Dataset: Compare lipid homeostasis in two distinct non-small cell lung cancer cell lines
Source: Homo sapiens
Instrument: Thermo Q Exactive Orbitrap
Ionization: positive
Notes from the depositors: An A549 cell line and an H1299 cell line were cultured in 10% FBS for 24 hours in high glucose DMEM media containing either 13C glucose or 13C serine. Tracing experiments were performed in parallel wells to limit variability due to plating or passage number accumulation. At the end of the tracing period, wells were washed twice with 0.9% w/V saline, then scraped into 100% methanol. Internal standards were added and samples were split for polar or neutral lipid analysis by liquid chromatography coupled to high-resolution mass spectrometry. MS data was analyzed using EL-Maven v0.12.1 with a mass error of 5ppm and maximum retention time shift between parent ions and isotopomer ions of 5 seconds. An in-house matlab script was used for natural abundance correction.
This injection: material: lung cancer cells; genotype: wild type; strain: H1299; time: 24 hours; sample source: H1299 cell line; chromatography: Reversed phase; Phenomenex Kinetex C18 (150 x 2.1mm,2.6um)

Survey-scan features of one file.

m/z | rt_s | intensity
733.5759 | 723 | 3.5e5
705.5726 | 724 | 1.5e6
554.5132 | 724 | 9.5e5
571.5701 | 724 | 5.1e5
580.6003 | 724 | 3.8e5
715.6052 | 724 | 2.8e6
723.5405 | 724 | 2.0e6
709.6094 | 724 | 1.4e6
654.5443 | 724 | 6.3e5
914.5743 | 724 | 3.0e5
1015.7236 | 725 | 6.8e5
563.5031 | 725 | 4.2e5
735.5808 | 725 | 3.2e5
844.6140 | 725 | 3.0e5
1055.7161 | 726 | 1.7e6
616.5285 | 726 | 9.8e5
1032.7282 | 726 | 5.6e5
1046.6596 | 727 | 2.4e6
1064.7201 | 727 | 9.8e5
613.5185 | 727 | 8.6e5
1058.6997 | 727 | 6.6e5
1072.7481 | 727 | 3.7e5
1036.7183 | 727 | 2.6e6
1052.7718 | 727 | 1.3e6
1006.6671 | 727 | 1.1e6
1048.7582 | 727 | 1.0e6
520.5085 | 727 | 8.8e5
786.5279 | 727 | 8.4e5
1046.7514 | 727 | 7.4e5
1041.7349 | 727 | 7.4e5
1056.7848 | 727 | 5.9e5
789.5378 | 727 | 4.6e5
1074.7536 | 727 | 4.4e5
876.5587 | 727 | 4.3e5
538.5189 | 727 | 4.0e5
1052.6801 | 727 | 3.7e5
893.5853 | 727 | 3.3e5
1070.7398 | 727 | 3.2e5
1050.7651 | 728 | 1.2e6
1030.6980 | 728 | 9.0e5
737.5393 | 728 | 4.7e5
736.5359 | 728 | 3.4e5
747.5737 | 728 | 3.3e5
1065.7255 | 728 | 3.2e5
729.5123 | 728 | 3.2e5
1024.7274 | 729 | 4.6e5
788.5716 | 729 | 4.0e5
680.5450 | 729 | 3.8e5
706.5290 | 729 | 2.3e6
630.5446 | 729 | 1.9e6
781.5480 | 729 | 1.7e6
800.5886 | 729 | 9.1e5
890.5745 | 729 | 8.4e5
806.5541 | 729 | 7.7e5
698.5565 | 729 | 7.2e5
907.6011 | 729 | 6.1e5
686.5659 | 729 | 6.0e5
789.5749 | 729 | 5.7e5
677.5590 | 730 | 2.2e6
791.5815 | 730 | 6.2e5
790.5775 | 730 | 4.7e5
780.5432 | 730 | 3.6e5
758.5523 | 730 | 3.3e5
606.6159 | 730 | 2.1e6
809.5641 | 730 | 5.4e5
774.5280 | 730 | 4.8e5
735.6254 | 730 | 3.9e5
844.5724 | 731 | 7.1e5
879.6589 | 731 | 5.3e5
604.6092 | 732 | 2.9e6
850.5924 | 732 | 2.7e6
601.5992 | 732 | 2.6e6
603.6059 | 732 | 2.5e6
848.5857 | 732 | 2.3e6
854.6057 | 732 | 2.0e6
605.6126 | 732 | 1.9e6
608.6227 | 732 | 1.1e6
865.6121 | 732 | 1.0e6
678.5623 | 732 | 9.9e5
876.5873 | 732 | 7.6e5
868.5610 | 732 | 4.5e5
610.6293 | 732 | 4.2e5
878.5944 | 732 | 4.2e5
861.5992 | 732 | 4.1e5
585.5458 | 732 | 2.9e6
584.5424 | 732 | 2.7e6
599.5925 | 732 | 2.5e6
857.5854 | 732 | 1.7e6
867.6187 | 732 | 1.6e6
846.5789 | 732 | 1.5e6
871.6320 | 732 | 1.2e6
860.6258 | 732 | 9.6e5
858.6191 | 732 | 8.4e5
863.6060 | 732 | 7.9e5
854.5755 | 732 | 7.7e5
845.5757 | 732 | 7.1e5
864.6388 | 732 | 6.5e5
875.6455 | 732 | 5.1e5
862.5405 | 733 | 1.3e6
837.5489 | 733 | 1.3e6
